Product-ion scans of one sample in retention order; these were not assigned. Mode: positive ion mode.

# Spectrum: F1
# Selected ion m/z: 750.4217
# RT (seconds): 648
709.384 [100]
710.385 [48]
711.382 [59]
712.383 [22]
713.383 [5]

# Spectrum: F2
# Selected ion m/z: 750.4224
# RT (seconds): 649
709.380 [100]
710.384 [42]
711.381 [47]
712.382 [15]

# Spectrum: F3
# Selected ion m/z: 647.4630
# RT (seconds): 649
147.114 [13]
158.970 [14]
215.057 [13]
218.916 [12]
226.950 [19]
232.975 [13]
262.934 [12]
277.181 [16]
299.264 [12]
320.869 [11]
349.012 [11]
349.197 [100]
350.046 [15]
350.829 [15]
375.224 [13]
405.223 [26]
406.224 [26]
442.853 [12]
443.315 [16]
447.909 [11]
479.165 [12]
479.205 [11]
510.849 [13]
517.424 [16]
573.410 [12]
577.434 [19]
610.315 [15]
611.427 [16]
612.417 [11]
613.422 [11]
629.382 [15]
633.418 [12]
644.182 [12]
645.395 [12]
645.463 [26]
645.921 [17]

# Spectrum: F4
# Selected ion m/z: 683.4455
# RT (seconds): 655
135.081 [45]
149.102 [43]
158.964 [58]
191.071 [45]
216.095 [44]
220.062 [56]
226.949 [52]
227.956 [51]
245.038 [49]
249.114 [49]
270.216 [65]
278.108 [44]
281.137 [51]
296.097 [49]
311.301 [46]
313.285 [46]
333.276 [54]
363.185 [49]
363.933 [51]
379.905 [49]
381.133 [49]
415.212 [51]
415.780 [43]
430.914 [49]
455.269 [49]
506.476 [46]
548.368 [42]
559.417 [47]
612.347 [54]
613.340 [100]
614.330 [81]
623.707 [42]
642.496 [42]
679.445 [44]
680.416 [44]
681.515 [46]

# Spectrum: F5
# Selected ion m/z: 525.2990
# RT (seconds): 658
155.066 [38]
184.892 [53]
226.255 [33]
252.880 [100]
253.868 [31]
255.297 [31]
265.967 [40]
266.200 [38]
273.254 [41]
283.257 [32]
306.895 [36]
317.914 [31]
320.868 [22]
355.215 [39]
365.320 [31]
388.842 [26]
455.306 [32]
456.319 [36]
456.835 [60]
480.120 [30]
522.601 [95]
522.747 [36]
523.252 [36]
523.307 [42]
523.361 [21]
523.602 [87]

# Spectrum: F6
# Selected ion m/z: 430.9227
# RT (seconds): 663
127.147 [4]
158.961 [14]
159.967 [5]
226.951 [100]
227.956 [6]
252.878 [4]
362.924 [5]
429.315 [9]

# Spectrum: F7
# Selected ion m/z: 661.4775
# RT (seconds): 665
158.969 [51]
175.119 [58]
184.887 [94]
217.109 [62]
226.852 [64]
226.951 [51]
235.131 [59]
237.161 [50]
239.235 [59]
243.173 [50]
248.198 [58]
252.876 [100]
253.876 [58]
255.157 [55]
265.166 [72]
301.223 [61]
304.235 [51]
307.811 [64]
313.272 [62]
326.880 [62]
350.211 [58]
360.177 [61]
397.203 [59]
405.220 [51]
420.334 [51]
430.915 [56]
456.837 [56]
457.848 [56]
459.024 [56]
459.847 [51]
464.275 [72]
486.245 [51]
592.821 [95]
595.369 [55]
617.427 [65]
658.502 [52]

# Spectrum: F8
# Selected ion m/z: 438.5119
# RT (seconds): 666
157.046 [47]
184.878 [47]
185.889 [47]
186.222 [42]
214.259 [100]
216.930 [59]
217.249 [46]
218.910 [54]
242.281 [45]
279.189 [47]
323.890 [55]
330.365 [45]
343.229 [54]
350.986 [54]
353.096 [42]
371.161 [40]
372.154 [59]
406.716 [72]

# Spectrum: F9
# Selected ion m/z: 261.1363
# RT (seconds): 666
97.085 [57]
159.095 [74]
195.132 [100]
217.892 [67]
259.067 [67]
259.118 [75]

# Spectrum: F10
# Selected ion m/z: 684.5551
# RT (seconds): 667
111.044 [5]
123.082 [5]
135.116 [5]
138.068 [6]
147.929 [6]
158.966 [6]
161.142 [7]
163.112 [5]
167.103 [8]
176.116 [6]
226.947 [5]
231.172 [10]
277.180 [25]
309.209 [6]
313.271 [22]
314.272 [8]
343.874 [5]
351.216 [18]
352.212 [6]
491.318 [6]
495.554 [5]
499.327 [6]
511.042 [5]
527.497 [5]
550.767 [5]
589.443 [100]
589.533 [5]
590.450 [29]
591.451 [9]
607.454 [11]
608.451 [7]
621.472 [14]
622.465 [10]
622.504 [9]
682.022 [5]
682.776 [5]

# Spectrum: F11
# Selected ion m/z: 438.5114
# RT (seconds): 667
114.106 [23]
122.136 [27]
150.025 [24]
161.044 [26]
174.080 [28]
214.250 [100]
216.253 [30]
232.098 [25]
235.161 [18]
239.145 [21]
242.289 [27]
260.128 [24]
278.221 [21]
284.296 [27]
301.171 [24]
301.202 [23]
318.880 [21]
328.378 [22]
362.935 [24]
371.161 [39]
372.154 [26]
376.335 [24]
404.435 [21]
406.720 [20]
423.375 [31]
435.355 [20]
436.357 [22]

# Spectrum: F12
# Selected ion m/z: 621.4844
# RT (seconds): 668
111.042 [22]
121.098 [24]
124.117 [31]
135.084 [22]
137.061 [100]
138.060 [22]
146.070 [24]
166.094 [24]
175.110 [36]
181.124 [26]
183.144 [24]
185.075 [26]
189.126 [28]
192.107 [26]
193.118 [22]
199.111 [29]
203.182 [39]
226.957 [27]
231.170 [78]
232.735 [22]
249.187 [70]
256.264 [24]
277.177 [70]
278.181 [43]
283.317 [23]
309.213 [22]
321.141 [24]
339.192 [27]
340.373 [25]
444.027 [31]
488.776 [25]
520.389 [24]
565.379 [30]
618.467 [27]
619.408 [35]
619.456 [34]

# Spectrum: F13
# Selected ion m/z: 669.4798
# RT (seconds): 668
226.949 [53]
268.939 [42]
277.130 [45]
277.183 [62]
282.735 [43]
313.291 [57]
353.107 [36]
362.923 [76]
372.177 [49]
383.247 [40]
389.852 [36]
410.651 [43]
425.179 [42]
430.915 [72]
469.922 [36]
518.361 [37]
519.853 [37]
532.485 [44]
535.171 [38]
550.001 [47]
566.885 [37]
570.359 [39]
570.925 [41]
589.443 [36]
590.437 [41]
591.460 [38]
636.738 [44]
648.696 [41]
665.479 [73]
667.394 [100]
667.473 [50]

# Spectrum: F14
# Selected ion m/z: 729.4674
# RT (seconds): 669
349.198 [16]
405.223 [11]
406.231 [6]
661.464 [100]
662.466 [31]
663.467 [11]
727.464 [5]

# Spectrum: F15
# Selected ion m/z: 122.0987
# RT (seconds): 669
103.952 [5]
104.884 [7]
106.064 [21]
107.069 [13]
108.083 [7]
122.095 [100]

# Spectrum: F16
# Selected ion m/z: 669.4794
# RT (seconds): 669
134.997 [24]
137.059 [33]
158.962 [24]
165.082 [31]
176.073 [30]
204.024 [27]
249.185 [24]
278.185 [34]
283.256 [25]
294.948 [25]
301.122 [23]
311.289 [32]
313.277 [35]
339.144 [28]
351.216 [33]
354.255 [33]
357.213 [27]
358.177 [28]
383.230 [27]
389.199 [27]
417.336 [26]
420.113 [25]
446.097 [27]
499.895 [24]
509.338 [23]
601.872 [24]
602.556 [29]
621.469 [24]
632.861 [42]
640.933 [25]
658.975 [40]
665.479 [45]
666.483 [48]
666.700 [31]
666.984 [42]
667.421 [100]

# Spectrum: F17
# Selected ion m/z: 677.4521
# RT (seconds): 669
122.070 [61]
182.956 [50]
192.107 [59]
198.095 [50]
203.101 [46]
258.314 [86]
265.973 [59]
269.859 [68]
271.317 [39]
341.203 [47]
366.370 [54]
371.282 [51]
379.290 [54]
394.194 [46]
436.269 [54]
439.507 [42]
452.213 [49]
476.211 [62]
507.265 [53]
533.362 [53]
542.780 [54]
542.984 [53]
606.907 [51]
608.379 [54]
609.179 [51]
613.334 [92]
613.461 [50]
617.905 [63]
640.447 [100]
659.522 [54]
673.493 [46]
674.370 [46]
675.450 [92]
675.534 [47]

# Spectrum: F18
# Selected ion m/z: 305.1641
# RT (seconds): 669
235.124 [57]
251.088 [75]
303.112 [51]
303.133 [100]
303.180 [72]

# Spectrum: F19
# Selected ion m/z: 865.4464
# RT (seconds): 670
133.087 [7]
158.962 [6]
187.155 [6]
226.952 [9]
228.094 [5]
231.115 [6]
232.094 [5]
252.872 [6]
252.964 [5]
258.071 [6]
259.184 [4]
294.934 [5]
303.160 [5]
347.957 [7]
349.196 [16]
359.187 [5]
376.249 [5]
430.912 [6]
507.350 [5]
520.157 [5]
560.519 [5]
569.289 [4]
608.084 [6]
661.169 [7]
661.380 [4]
661.461 [100]
661.650 [4]
662.466 [43]
662.588 [10]
663.472 [19]
664.472 [5]
664.962 [4]
701.414 [7]
800.481 [5]
861.469 [5]
861.586 [5]

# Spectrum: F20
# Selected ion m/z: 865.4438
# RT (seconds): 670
158.960 [7]
180.923 [8]
181.121 [8]
226.949 [8]
250.079 [6]
254.883 [7]
272.176 [7]
313.176 [8]
313.267 [7]
315.226 [6]
320.873 [6]
349.201 [18]
358.158 [7]
373.279 [6]
405.222 [14]
438.512 [6]
456.842 [7]
472.933 [6]
497.282 [7]
498.900 [8]
520.547 [7]
526.841 [7]
538.231 [7]
592.826 [6]
657.341 [6]
661.464 [100]
661.829 [7]
661.865 [6]
662.463 [43]
663.467 [12]
721.411 [6]
730.432 [9]
741.602 [7]
795.519 [7]
861.533 [14]
863.657 [6]

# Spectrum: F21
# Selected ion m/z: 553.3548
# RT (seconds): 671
129.990 [4]
155.069 [4]
199.099 [4]
200.117 [4]
208.152 [5]
265.950 [4]
352.908 [5]
441.214 [11]
465.261 [4]
497.278 [100]
498.284 [39]
499.284 [11]
508.539 [9]
543.369 [5]
551.358 [25]
551.441 [5]
551.747 [5]
551.831 [5]

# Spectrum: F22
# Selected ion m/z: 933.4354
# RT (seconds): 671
146.128 [12]
174.950 [8]
188.065 [8]
226.954 [20]
252.876 [8]
287.031 [8]
294.934 [9]
342.141 [11]
349.205 [9]
362.924 [9]
363.223 [8]
367.278 [9]
388.869 [8]
391.212 [9]
405.225 [12]
430.920 [16]
448.222 [9]
485.376 [8]
494.562 [9]
532.246 [8]
538.273 [8]
576.291 [10]
656.280 [8]
658.347 [8]
661.466 [100]
662.466 [23]
663.463 [8]
686.717 [9]
696.389 [8]
766.539 [9]
800.841 [9]
865.613 [14]
869.719 [9]
891.334 [9]
929.537 [11]
931.218 [10]

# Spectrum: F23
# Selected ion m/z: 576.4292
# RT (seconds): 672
149.063 [10]
226.946 [13]
251.045 [29]
255.160 [7]
263.128 [9]
271.051 [9]
282.316 [9]
295.085 [8]
304.943 [8]
307.110 [42]
308.114 [18]
345.182 [9]
362.920 [9]
363.170 [100]
364.177 [12]
371.156 [9]
371.288 [9]
419.232 [27]
420.234 [8]
441.284 [8]
442.887 [7]
475.170 [9]
475.296 [63]
476.303 [25]
508.166 [8]
520.353 [90]
521.351 [42]
522.354 [12]
540.362 [7]
573.391 [8]
573.837 [12]
574.407 [15]
574.452 [12]
574.492 [9]
574.539 [9]
576.421 [16]

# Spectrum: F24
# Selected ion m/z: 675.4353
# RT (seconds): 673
130.983 [49]
139.147 [50]
146.120 [51]
165.008 [50]
184.893 [57]
185.891 [58]
198.128 [56]
203.067 [54]
206.081 [57]
219.130 [52]
247.214 [52]
252.869 [51]
263.137 [55]
291.193 [55]
336.940 [71]
340.303 [67]
362.950 [68]
401.940 [68]
403.266 [65]
403.319 [62]
404.899 [54]
430.914 [83]
437.783 [57]
469.918 [51]
470.789 [54]
472.899 [65]
518.392 [56]
535.358 [55]
606.441 [60]
610.939 [54]
640.444 [100]
661.435 [96]
671.727 [61]
672.976 [51]
673.451 [65]
673.486 [51]

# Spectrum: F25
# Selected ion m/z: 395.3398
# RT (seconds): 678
158.965 [15]
226.953 [9]
393.209 [100]
393.289 [10]

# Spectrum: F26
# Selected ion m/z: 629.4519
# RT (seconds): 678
135.002 [29]
158.962 [100]
184.886 [28]
226.951 [45]
227.971 [31]
243.949 [26]
249.102 [26]
256.134 [25]
282.905 [31]
317.173 [33]
318.176 [26]
325.208 [28]
328.894 [28]
344.350 [30]
362.945 [20]
371.225 [30]
373.196 [35]
380.260 [25]
399.280 [38]
421.894 [26]
495.137 [25]
546.366 [25]
562.425 [28]
563.437 [21]
609.067 [31]
609.435 [28]
626.457 [21]
627.319 [25]
627.367 [28]
627.466 [24]

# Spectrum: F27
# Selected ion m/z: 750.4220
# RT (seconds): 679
60.939 [5]
146.118 [5]
166.101 [5]
209.041 [5]
226.951 [12]
227.196 [5]
233.017 [5]
261.883 [5]
347.990 [6]
349.265 [6]
387.309 [6]
388.853 [5]
415.265 [5]
430.915 [5]
433.310 [5]
458.205 [5]
461.341 [6]
474.970 [5]
495.593 [5]
519.263 [6]
581.910 [5]
637.451 [5]
653.362 [7]
679.306 [5]
684.429 [5]
693.350 [11]
695.349 [8]
709.380 [100]
710.384 [55]
711.381 [64]
712.383 [35]
713.398 [7]
714.668 [5]
746.840 [8]
747.849 [15]
748.841 [7]

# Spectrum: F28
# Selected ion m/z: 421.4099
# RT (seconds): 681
111.117 [40]
149.018 [24]
156.141 [19]
158.961 [23]
167.042 [20]
170.197 [17]
195.215 [20]
226.952 [29]
232.104 [21]
282.962 [20]
284.880 [25]
309.167 [16]
321.297 [18]
333.178 [16]
353.073 [18]
353.170 [20]
354.244 [24]
354.975 [29]
357.148 [17]
373.229 [17]
384.295 [22]
387.116 [27]
419.140 [19]
419.236 [14]
419.275 [100]
419.349 [37]
419.382 [62]
419.760 [38]

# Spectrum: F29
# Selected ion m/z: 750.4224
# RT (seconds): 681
158.969 [7]
177.086 [7]
226.950 [22]
279.009 [6]
307.172 [6]
320.859 [7]
347.048 [6]
438.517 [6]
443.345 [16]
492.223 [6]
494.560 [9]
495.564 [10]
497.207 [6]
507.368 [6]
580.269 [8]
588.395 [6]
595.314 [6]
614.260 [6]
643.444 [7]
650.375 [6]
664.464 [7]
669.440 [7]
684.430 [6]
684.477 [6]
693.345 [9]
694.354 [12]
709.378 [100]
710.384 [53]
711.379 [47]
712.377 [43]
746.849 [8]
747.460 [12]
747.850 [18]
748.356 [6]
748.496 [6]
748.567 [9]

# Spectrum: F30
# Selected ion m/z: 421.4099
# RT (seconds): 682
53.059 [17]
110.060 [13]
120.967 [11]
138.098 [12]
146.979 [11]
149.030 [15]
207.095 [12]
216.921 [43]
218.916 [16]
219.927 [10]
221.047 [10]
226.949 [13]
253.161 [14]
265.954 [12]
280.194 [12]
285.099 [10]
286.307 [12]
291.007 [12]
304.041 [10]
319.221 [12]
321.142 [10]
327.143 [11]
336.346 [10]
337.146 [11]
353.099 [12]
353.283 [11]
355.283 [10]
376.856 [12]
377.245 [11]
403.351 [10]
419.115 [11]
419.149 [12]
419.275 [100]
419.387 [45]
419.502 [12]
419.755 [11]

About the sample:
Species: Cyanobacteria
Instrument: maXis
Study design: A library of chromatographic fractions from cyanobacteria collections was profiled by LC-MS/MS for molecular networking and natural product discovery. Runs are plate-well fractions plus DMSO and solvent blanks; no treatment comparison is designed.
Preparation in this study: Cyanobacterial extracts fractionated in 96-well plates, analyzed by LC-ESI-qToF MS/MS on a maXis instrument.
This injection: method: LC-ESI-qToF MS/MS, maXis
Data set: Cyanobacteria
